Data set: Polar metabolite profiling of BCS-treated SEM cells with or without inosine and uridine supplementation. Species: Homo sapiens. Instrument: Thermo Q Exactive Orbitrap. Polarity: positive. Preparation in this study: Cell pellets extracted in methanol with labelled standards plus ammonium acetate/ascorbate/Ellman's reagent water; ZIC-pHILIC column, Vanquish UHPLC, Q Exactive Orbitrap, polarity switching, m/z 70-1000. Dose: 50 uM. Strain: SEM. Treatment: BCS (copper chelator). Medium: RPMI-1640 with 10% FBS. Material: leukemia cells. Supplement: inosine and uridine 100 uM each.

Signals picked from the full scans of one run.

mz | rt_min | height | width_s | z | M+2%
404.121 | 0.09 | 5.9e4 | 7 | - | -
338.175 | 0.11 | 8.1e4 | 12 | - | -
234.091 | 0.13 | 6.3e4 | 8 | - | -
375.937 | 0.13 | 5.9e4 | 16 | - | -
427.377 | 0.13 | 5.6e4 | 13 | - | -
413.021 | 0.15 | 8.4e4 | 98 | - | -
269.211 | 0.15 | 7.6e4 | 6 | - | -
434.334 | 0.15 | 7.4e4 | 13 | - | -
167.154 | 0.17 | 1.2e5 | 20 | - | -
682.421 | 0.17 | 8.7e4 | 22 | - | -
117.102 | 0.17 | 6.9e4 | 16 | - | -
708.485 | 0.17 | 6.6e4 | 11 | - | -
287.090 | 0.17 | 6.3e4 | 19 | - | -
588.423 | 0.17 | 5.9e4 | 11 | - | -
341.351 | 0.17 | 5.5e4 | 11 | - | -
193.097 | 0.17 | 5.4e4 | 8 | - | -
195.185 | 0.19 | 1.3e5 | 23 | - | -
223.217 | 0.19 | 7.4e4 | 20 | - | -
139.075 | 0.19 | 5.8e4 | 18 | - | -
550.510 | 0.21 | 9.1e4 | 76 | - | -
293.174 | 0.21 | 5.8e4 | 8 | - | -
269.112 | 0.21 | 5.1e4 | 8 | - | -
85.076 | 0.23 | 4.3e5 | 8 | - | -
445.977 | 0.23 | 7.1e4 | 78 | - | -
90.091 | 0.23 | 5.8e4 | 34 | - | -
105.033 | 0.23 | 5.3e4 | 12 | - | -
308.279 | 0.27 | 8.0e4 | 89 | - | -
153.139 | 0.27 | 5.6e4 | 11 | - | -
114.055 | 0.27 | 5.4e4 | 25 | - | -
141.091 | 0.27 | 5.2e4 | 32 | - | -
227.200 | 0.27 | 5.1e4 | 8 | - | -
442.036 | 0.27 | 4.8e4 | 6 | - | -
75.608 | 0.27 | 4.7e4 | 49 | - | -
272.098 | 0.29 | 1.3e5 | 25 | - | -
751.408 | 0.29 | 8.0e4 | 34 | - | -
100.076 | 0.29 | 5.4e4 | 85 | - | -
304.899 | 0.29 | 4.4e4 | 8 | - | -
283.114 | 0.31 | 4.8e4 | 7 | - | -
288.253 | 0.31 | 4.6e4 | 7 | - | -
269.084 | 0.33 | 9.5e4 | 25 | - | -
184.112 | 0.33 | 8.7e4 | 23 | - | -
275.258 | 0.33 | 6.6e4 | 87 | - | -
154.050 | 0.33 | 6.6e4 | 100 | - | -
140.082 | 0.33 | 5.2e4 | 19 | - | -
271.095 | 0.35 | 5.6e5 | 26 | - | -
85.076 | 0.35 | 5.1e5 | 7 | - | -
415.008 | 0.35 | 4.9e4 | 13 | - | -
258.170 | 0.35 | 4.9e4 | 19 | - | -
438.220 | 0.35 | 4.7e4 | 10 | - | -
125.096 | 0.35 | 4.7e4 | 8 | - | -
150.112 | 0.37 | 5.2e4 | 19 | - | -
343.153 | 0.37 | 4.6e4 | 22 | - | -
145.076 | 0.39 | 2.2e5 | 22 | - | -
537.535 | 0.39 | 5.4e4 | 47 | - | -
156.081 | 0.41 | 1.7e5 | 25 | - | -
269.114 | 0.41 | 8.6e4 | 6 | - | -
475.414 | 0.41 | 8.1e4 | 96 | - | -
367.132 | 0.41 | 7.3e4 | 40 | - | -
182.118 | 0.41 | 4.6e4 | 20 | - | -
274.274 | 0.43 | 8.3e5 | 24 | 1 | -
358.367 | 0.43 | 4.4e5 | 70 | 1 | -
246.242 | 0.43 | 3.4e5 | 22 | - | -
330.336 | 0.43 | 2.4e5 | 31 | - | -
218.211 | 0.43 | 2.2e5 | 25 | - | -
169.086 | 0.43 | 7.5e4 | 87 | - | -
522.252 | 0.43 | 6.4e4 | 87 | - | -
796.539 | 0.43 | 5.5e4 | 12 | - | -
316.188 | 0.43 | 4.5e4 | 22 | - | -
173.201 | 0.45 | 6.0e4 | 43 | - | -
304.899 | 0.45 | 5.4e4 | 10 | - | -
283.190 | 0.45 | 4.4e4 | 10 | - | -
161.132 | 0.45 | 4.2e4 | 13 | - | -
844.434 | 0.49 | 5.6e4 | 16 | - | -
71.939 | 0.51 | 7.9e5 | 11 | - | -
155.045 | 0.51 | 7.7e4 | 95 | - | -
163.050 | 0.53 | 4.3e4 | 28 | - | -
263.081 | 0.55 | 1.7e5 | 37 | - | -
285.205 | 0.55 | 5.1e4 | 14 | - | -
147.117 | 0.55 | 4.5e4 | 32 | - | -
162.091 | 0.55 | 4.3e4 | 8 | - | -
261.121 | 0.57 | 7.5e4 | 97 | - | -
194.154 | 0.57 | 4.9e4 | 8 | - | -
227.175 | 0.57 | 4.7e4 | 17 | - | -
241.154 | 0.61 | 7.5e4 | 95 | - | -
127.112 | 0.61 | 5.5e4 | 87 | - | -
169.122 | 0.61 | 4.6e4 | 11 | - | -
160.097 | 0.61 | 4.6e4 | 31 | - | -
224.164 | 0.63 | 5.1e4 | 28 | - | -
144.927 | 0.63 | 5.0e4 | 14 | - | -
796.619 | 0.63 | 4.9e4 | 12 | - | -
437.373 | 0.63 | 4.6e4 | 10 | - | -
520.332 | 0.63 | 4.2e4 | 8 | - | -
240.152 | 0.67 | 5.2e4 | 30 | - | -
396.915 | 0.67 | 4.6e4 | 11 | - | -
322.910 | 0.69 | 6.2e4 | 58 | - | -
658.508 | 0.69 | 5.1e4 | 25 | - | -
354.248 | 0.71 | 6.4e4 | 19 | - | -
133.086 | 0.71 | 5.1e4 | 14 | - | -
386.326 | 0.71 | 4.3e4 | 14 | - | -
338.157 | 0.73 | 4.8e4 | 17 | - | -
